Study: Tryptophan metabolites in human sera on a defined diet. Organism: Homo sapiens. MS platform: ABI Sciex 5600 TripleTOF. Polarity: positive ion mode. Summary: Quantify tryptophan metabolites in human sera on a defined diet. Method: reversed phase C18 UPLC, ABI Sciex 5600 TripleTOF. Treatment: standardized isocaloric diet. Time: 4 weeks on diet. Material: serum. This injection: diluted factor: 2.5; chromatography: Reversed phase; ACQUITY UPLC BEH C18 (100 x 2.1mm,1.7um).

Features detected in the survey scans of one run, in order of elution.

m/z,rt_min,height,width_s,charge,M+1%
79.059,5.41,2.2e2,11,-,-
267.208,5.41,2.1e2,11,-,-
132.114,5.41,2.0e2,9,-,-
372.145,5.41,1.4e2,23,-,-
160.112,5.41,1.1e2,11,-,-
355.113,5.41,1.0e2,9,-,-
150.142,5.41,8.6e1,39,-,-
101.032,5.41,7.7e1,32,-,-
79.004,5.41,4.1e1,21,-,-
211.117,5.45,1.2e2,14,-,-
113.043,5.45,7.1e1,39,-,-
239.261,5.45,5.4e1,14,-,-
82.020,5.45,5.3e1,11,-,-
121.112,5.45,5.0e1,14,-,-
121.076,5.45,4.5e1,21,-,-
134.085,5.45,4.3e1,21,-,-
141.997,5.48,8.7e1,11,-,-
125.978,5.48,7.5e1,28,-,-
100.940,5.48,5.9e1,14,-,-
141.103,5.56,3.5e2,21,-,-
209.140,5.56,2.1e2,12,-,-
161.112,5.56,5.9e1,48,-,-
55.057,5.56,4.6e1,18,-,-
97.109,5.60,7.9e2,7,-,-
375.292,5.60,5.0e2,11,-,-
79.060,5.60,2.6e2,12,-,-
93.077,5.60,1.9e2,16,-,-
303.173,5.60,1.7e2,14,-,-
235.122,5.60,1.2e2,18,-,-
149.073,5.64,1.1e2,11,-,-
202.126,5.64,7.9e1,23,-,-
113.070,5.64,5.1e1,14,-,-
167.122,5.68,1.4e2,16,-,-
83.946,5.68,4.4e1,30,-,-
115.973,5.71,6.8e2,11,-,-
267.148,5.71,6.1e2,23,-,-
236.192,5.71,5.5e2,11,-,-
213.130,5.71,4.7e2,9,-,-
128.962,5.71,4.2e2,30,-,-
215.147,5.71,4.2e2,21,-,-
353.357,5.71,3.7e2,14,-,-
145.063,5.71,3.2e2,9,-,-
108.090,5.71,3.0e2,32,-,-
181.105,5.71,2.9e2,11,-,-
220.201,5.71,2.6e2,14,-,-
123.065,5.71,2.6e2,28,-,-
191.087,5.71,2.5e2,16,-,-
327.117,5.71,2.3e2,14,-,-
223.122,5.71,2.1e2,11,-,-
121.112,5.71,2.0e2,14,-,-
155.016,5.71,2.0e2,18,-,-
191.956,5.71,2.0e2,9,-,-
215.995,5.71,2.0e2,14,-,-
145.968,5.71,1.9e2,18,-,-
135.055,5.71,1.9e2,11,-,-
109.072,5.71,1.9e2,16,-,-
101.972,5.71,1.8e2,9,-,-
242.171,5.71,1.7e2,14,-,-
125.996,5.71,1.5e2,9,-,-
99.956,5.71,1.4e2,18,-,-
237.133,5.71,1.4e2,16,-,-
102.099,5.71,1.3e2,39,-,-
101.948,5.71,1.3e2,34,-,-
127.087,5.71,1.2e2,9,-,-
197.933,5.71,1.0e2,21,-,-
159.130,5.71,9.0e1,16,-,-
118.132,5.71,7.7e1,21,-,-
108.053,5.71,5.5e1,28,-,-
231.147,5.75,4.1e2,9,-,-
211.166,5.79,7.1e2,16,-,-
139.123,5.79,7.1e2,11,-,-
221.142,5.79,2.4e2,14,-,-
384.348,5.79,1.9e2,14,-,-
128.119,5.79,1.4e2,32,-,-
279.190,5.79,1.2e2,14,-,-
171.014,5.79,1.2e2,9,-,-
142.102,5.79,1.1e2,23,-,-
87.950,5.79,9.0e1,18,-,-
172.994,5.79,8.7e1,23,-,-
148.948,5.79,7.7e1,16,-,-
225.983,5.79,7.0e1,25,-,-
132.974,5.79,6.7e1,32,-,-
180.082,5.79,6.7e1,25,-,-
123.127,5.79,6.1e1,18,-,-
158.168,5.79,5.9e1,25,-,-
91.512,5.79,5.8e1,39,-,-
74.065,5.83,5.8e1,106,-,-
268.135,5.83,4.0e1,16,-,-
183.119,5.91,2.9e2,32,-,-
199.115,5.91,2.2e2,34,-,-
61.011,5.91,1.1e2,28,-,-
128.081,5.91,8.4e1,28,-,-
103.964,5.91,6.7e1,23,-,-
79.004,5.91,4.6e1,25,-,-
64.002,5.91,4.5e1,18,-,-
117.945,5.94,1.0e3,14,-,-
333.227,5.94,9.4e2,12,-,-
145.943,5.94,6.2e2,28,-,-
391.328,5.94,5.4e2,32,-,-
283.146,5.94,5.1e2,7,-,-
227.152,5.94,4.9e2,12,-,-
195.932,5.94,4.5e2,41,-,-
335.163,5.94,4.4e2,21,-,-
173.096,5.94,4.2e2,16,-,-
259.180,5.94,4.1e2,18,-,-
413.308,5.94,3.6e2,12,-,-
118.096,5.94,3.6e2,179,-,-
311.240,5.94,3.5e2,12,-,-
149.105,5.94,3.4e2,16,-,-
236.194,5.94,3.4e2,12,-,-
121.075,5.94,2.8e2,16,-,-
100.964,5.94,2.8e2,14,-,-
140.082,5.94,2.8e2,16,-,-
239.263,5.94,2.2e2,18,-,-
94.973,5.94,2.2e2,25,-,-
181.101,5.94,1.9e2,48,-,-
122.974,5.94,1.8e2,28,-,-
138.068,5.94,1.8e2,18,-,-
158.098,5.94,1.6e2,18,-,-
167.933,5.94,1.6e2,23,-,-
260.183,5.94,1.6e2,18,-,-
165.107,5.94,1.4e2,28,-,-
132.077,5.94,1.1e2,44,-,-
371.358,5.94,1.1e2,18,-,-
143.047,5.94,1.1e2,28,-,-
223.087,5.94,1.1e2,41,-,-
171.097,5.94,9.9e1,23,-,-
116.985,5.94,9.5e1,41,-,-
100.940,5.94,9.4e1,23,-,-
314.182,5.94,8.3e1,30,-,-
135.128,5.94,8.2e1,30,-,-
85.947,5.94,8.1e1,74,-,-
172.009,5.94,6.9e1,32,-,-
185.134,5.98,3.1e2,14,-,-
166.102,5.98,2.4e2,18,-,-
313.178,5.98,1.8e2,21,-,-
135.957,5.98,8.8e1,34,-,-
305.189,5.98,8.2e1,16,-,-
271.292,5.98,7.7e1,41,-,-
216.181,5.98,6.7e1,16,-,-
83.091,6.02,2.5e2,9,-,-
250.167,6.02,1.3e2,9,-,-
159.129,6.02,1.1e2,23,-,-
171.165,6.02,1.0e2,23,-,-
104.078,6.02,8.2e1,21,-,-
177.070,6.02,5.3e1,9,-,-
83.055,6.02,4.6e1,18,-,-
85.035,6.02,4.2e1,21,-,-
127.122,6.06,7.8e2,9,-,-
191.126,6.06,6.4e2,9,-,-
95.093,6.06,6.4e2,14,-,-
91.061,6.06,5.3e2,9,-,-
111.089,6.06,5.3e2,11,-,-
225.068,6.06,4.2e2,14,-,-
81.075,6.06,3.9e2,9,-,-
243.080,6.06,3.3e2,9,-,-
93.077,6.06,2.9e2,9,-,-
217.214,6.06,2.6e2,14,-,-
107.094,6.06,1.9e2,18,-,-
90.545,6.06,1.8e2,9,-,-
97.072,6.06,1.8e2,14,-,-
240.133,6.06,1.6e2,11,-,-
59.052,6.06,1.5e2,23,-,-
369.392,6.06,1.0e2,16,-,-
99.087,6.06,6.7e1,18,-,-
218.951,6.06,6.2e1,41,-,-
56.015,6.06,5.1e1,30,-,-
255.148,6.10,7.0e2,14,-,-
256.112,6.10,4.8e2,9,-,-
179.123,6.10,4.6e2,14,-,-
151.090,6.10,3.1e2,11,-,-
151.126,6.10,3.1e2,14,-,-
154.137,6.10,2.6e2,11,-,-
129.080,6.10,1.8e2,37,-,-
130.098,6.10,1.6e2,30,-,-
133.112,6.10,1.6e2,14,-,-
163.092,6.10,1.3e2,11,-,-
243.912,6.10,3.9e1,18,-,-
55.011,6.14,3.2e2,25,-,-
129.982,6.14,7.0e1,32,-,-
186.239,6.21,9.3e2,12,-,-
218.046,6.21,2.5e2,21,-,-
203.076,6.21,1.6e2,23,-,-
143.119,6.21,1.2e2,14,-,-
127.086,6.21,6.3e1,14,-,-
270.310,6.21,6.2e1,16,-,-
223.929,6.21,5.5e1,16,-,-
254.163,6.25,4.6e2,7,-,-
139.087,6.25,3.7e2,12,-,-
126.972,6.25,3.5e2,16,-,-
125.107,6.25,3.4e2,18,-,-
205.107,6.25,3.0e2,55,-,-
239.152,6.25,2.3e2,23,-,-
413.312,6.25,2.3e2,7,-,-
97.108,6.25,2.0e2,9,-,-
153.142,6.25,1.9e2,9,-,-
239.262,6.25,1.7e2,16,-,-
182.980,6.25,1.7e2,18,-,-
281.083,6.25,1.7e2,14,-,-
140.000,6.25,1.3e2,14,-,-
